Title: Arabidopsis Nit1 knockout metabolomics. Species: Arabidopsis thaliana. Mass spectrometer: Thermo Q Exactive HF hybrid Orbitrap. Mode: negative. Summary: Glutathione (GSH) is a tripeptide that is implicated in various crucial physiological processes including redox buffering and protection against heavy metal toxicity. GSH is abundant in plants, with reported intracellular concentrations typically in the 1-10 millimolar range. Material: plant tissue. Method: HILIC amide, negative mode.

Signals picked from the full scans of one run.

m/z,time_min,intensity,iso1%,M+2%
345.047,3.39,1.1e6,-,-
265.912,3.41,8.7e5,-,-
241.911,3.42,3.4e6,-,-
269.907,3.42,1.7e6,-,-
385.114,3.42,9.5e5,-,-
247.892,3.42,3.5e5,-,-
149.912,3.44,8.3e5,-,-
188.903,3.44,3.6e5,-,-
124.983,3.45,3.1e6,-,-
449.186,3.45,2.6e6,-,-
213.916,3.45,2.1e6,-,-
239.903,3.45,1.5e6,-,-
182.045,3.45,7.6e5,-,-
241.892,3.45,4.2e5,-,-
199.901,3.45,3.0e5,-,-
403.085,3.49,2.9e6,-,-
324.057,3.49,6.9e5,-,-
188.903,3.51,3.6e5,-,-
241.911,3.52,3.6e6,-,-
213.916,3.52,2.4e6,-,-
239.904,3.52,1.8e6,-,-
186.905,3.52,1.6e6,-,-
269.907,3.52,1.6e6,-,-
339.109,3.52,7.3e5,-,-
115.920,3.52,6.9e5,-,-
282.011,3.52,4.0e5,-,-
263.892,3.54,2.9e5,-,-
62.388,3.55,5.7e5,-,-
303.887,3.55,3.3e6,-,-
240.902,3.55,2.7e6,-,-
62.588,3.55,2.2e6,-,-
103.919,3.55,1.8e6,-,-
197.906,3.55,1.4e6,-,-
276.868,3.55,9.1e5,-,-
257.894,3.55,7.4e5,-,-
247.892,3.55,6.6e5,-,-
62.399,3.56,8.3e5,-,-
61.579,3.56,8.0e5,-,-
582.184,3.57,6.0e5,-,-
61.395,3.58,2.4e6,-,-
124.983,3.59,3.6e6,-,-
186.905,3.61,1.2e6,-,-
116.927,3.61,1.1e6,-,-
162.913,3.61,8.8e5,-,-
164.937,3.61,8.8e5,-,-
282.902,3.61,8.1e5,-,-
385.089,3.61,8.0e5,-,-
115.920,3.61,7.3e5,-,-
103.919,3.62,1.7e6,-,-
188.903,3.62,3.8e5,-,-
61.395,3.63,2.3e6,-,-
61.420,3.63,3.3e5,-,-
213.916,3.64,2.1e6,-,-
165.907,3.64,1.6e6,-,-
263.892,3.64,4.0e5,-,-
193.910,3.64,3.3e5,-,-
211.901,3.65,2.5e6,-,-
205.914,3.65,2.3e6,-,-
62.588,3.65,1.9e6,-,-
197.906,3.65,1.5e6,-,-
269.907,3.65,1.4e6,-,-
248.933,3.65,1.4e6,-,-
265.912,3.65,1.0e6,-,-
247.892,3.65,7.9e5,-,-
248.894,3.65,2.9e5,-,-
182.045,3.66,2.9e6,-,-
309.102,3.66,2.9e6,-,-
263.016,3.66,9.9e5,-,-
200.020,3.66,7.2e5,-,-
300.021,3.66,6.0e5,-,-
741.472,3.67,1.7e6,37,-
114.018,3.67,1.5e6,-,-
743.486,3.67,6.9e5,55,-
264.000,3.67,5.2e5,-,-
100.932,3.68,1.4e6,-,-
115.002,3.68,1.2e6,4,-
201.015,3.68,4.4e5,-,-
182.926,3.68,3.8e5,-,-
133.013,3.68,3.3e5,-,-
282.010,3.69,5.1e5,-,-
213.078,3.69,3.7e5,-,-
155.873,3.69,2.2e5,-,-
142.998,3.69,1.0e6,-,-
129.018,3.69,9.6e5,-,-
105.018,3.69,3.4e5,-,-
101.933,3.69,2.4e5,-,-
254.948,3.70,6.8e5,10,-
216.876,3.70,4.9e5,-,-
115.003,3.71,1.4e6,4,-
134.894,3.71,8.0e5,-,-
198.021,3.71,4.7e5,-,-
222.830,3.71,4.1e5,-,-
224.827,3.71,3.9e5,-,-
248.922,3.71,3.4e5,-,-
201.004,3.71,3.0e5,-,-
133.066,3.71,2.9e5,-,-
154.998,3.71,2.8e5,-,-
223.061,3.71,2.7e5,-,-
136.891,3.71,2.6e5,-,-
88.003,3.71,2.3e5,-,-
132.029,3.71,2.2e5,-,-
596.163,3.71,2.1e5,-,-
214.880,3.72,1.6e6,-,-
99.008,3.72,7.3e5,-,-
168.886,3.72,2.3e5,-,-
142.998,3.73,1.8e6,-,-
91.002,3.73,1.7e6,-,-
129.018,3.73,1.5e6,-,-
111.008,3.73,4.4e5,-,-
412.082,3.73,2.2e5,-,-
147.065,3.74,8.9e5,-,-
385.114,3.74,5.9e5,-,-
412.183,3.74,5.4e5,-,-
301.032,3.74,4.2e5,-,-
280.046,3.74,3.8e5,-,-
91.002,3.76,1.7e6,-,-
338.037,3.77,3.0e5,-,-
197.807,3.78,2.5e6,-,-
142.998,3.78,1.9e6,-,-
199.804,3.78,1.2e6,-,-
115.003,3.78,1.1e6,-,-
147.065,3.79,1.3e6,-,-
159.029,3.79,3.6e5,-,-
243.968,3.79,2.4e5,-,-
91.002,3.79,1.7e6,3,-
152.034,3.79,5.5e5,-,-
174.012,3.79,5.2e5,-,-
128.009,3.80,1.4e6,4,-
161.081,3.80,6.8e5,-,-
134.894,3.80,5.8e5,-,-
231.931,3.80,5.4e5,-,-
516.152,3.80,2.9e5,-,-
142.998,3.81,2.4e6,5,-
129.018,3.81,1.9e6,7,-
377.109,3.81,3.4e5,21,-
344.099,3.82,4.6e5,17,-
144.922,3.82,4.5e5,-,-
100.932,3.82,1.6e6,-,-
147.065,3.82,1.6e6,-,-
306.047,3.82,3.4e5,-,-
237.025,3.82,2.1e5,-,-
163.060,3.83,2.8e5,-,-
100.932,3.84,1.6e6,-,-
87.007,3.85,2.2e6,-,-
468.130,3.85,1.7e6,31,5
448.183,3.85,1.4e6,22,-
431.192,3.85,9.1e5,24,-
498.141,3.85,6.9e5,-,-
209.066,3.85,3.5e5,-,-
309.119,3.85,3.3e5,20,-
224.869,3.85,3.0e5,-,-
195.810,3.88,2.0e6,-,-
147.065,3.88,1.8e6,-,-
91.002,3.88,1.7e6,-,-
395.192,3.88,2.6e5,-,-
73.028,3.89,1.7e6,-,-
122.024,3.90,7.9e5,-,-
61.996,3.90,4.3e5,-,-
147.065,3.91,1.9e6,-,-
142.998,3.91,1.6e6,-,-
321.058,3.91,2.2e5,-,-
499.145,3.91,2.1e5,15,-
116.994,3.92,6.5e5,-,-
117.014,3.93,5.5e5,-,-
129.018,3.93,1.4e6,-,-
202.017,3.93,3.5e5,-,-
61.996,3.93,3.3e5,-,-
113.023,3.94,2.1e5,-,-
153.868,3.96,2.6e5,-,-
273.002,3.96,7.2e5,8,9
175.060,3.96,6.6e5,-,-
257.028,3.96,4.7e5,-,-
201.996,3.96,4.0e5,-,-
309.047,3.97,9.4e5,14,-
216.944,3.97,6.9e5,-,-
149.045,3.97,3.9e5,-,-
235.919,3.97,2.4e5,-,-
394.099,3.97,2.4e5,-,-
240.036,3.98,4.2e5,-,-
116.670,3.98,2.2e5,-,-
117.368,3.98,2.1e5,-,-
147.065,3.99,2.2e6,-,-
217.970,3.99,4.8e5,-,-
277.861,3.99,6.9e5,-,-
279.858,3.99,6.4e5,-,-
167.045,3.99,4.6e5,-,-
213.017,3.99,3.5e5,-,-
404.070,3.99,2.9e5,-,-
201.802,3.99,2.8e5,-,-
464.178,3.99,2.7e5,-,-
291.055,3.99,2.6e5,-,-
325.185,3.99,2.5e5,-,-
281.855,3.99,2.3e5,-,-
116.672,3.99,2.1e5,-,-
132.867,4.00,9.6e5,-,-
189.076,4.00,3.4e5,-,-
243.064,4.01,3.2e5,-,-
179.038,4.01,2.5e5,-,-
100.932,4.02,1.3e6,-,-
87.007,4.02,1.9e6,-,-
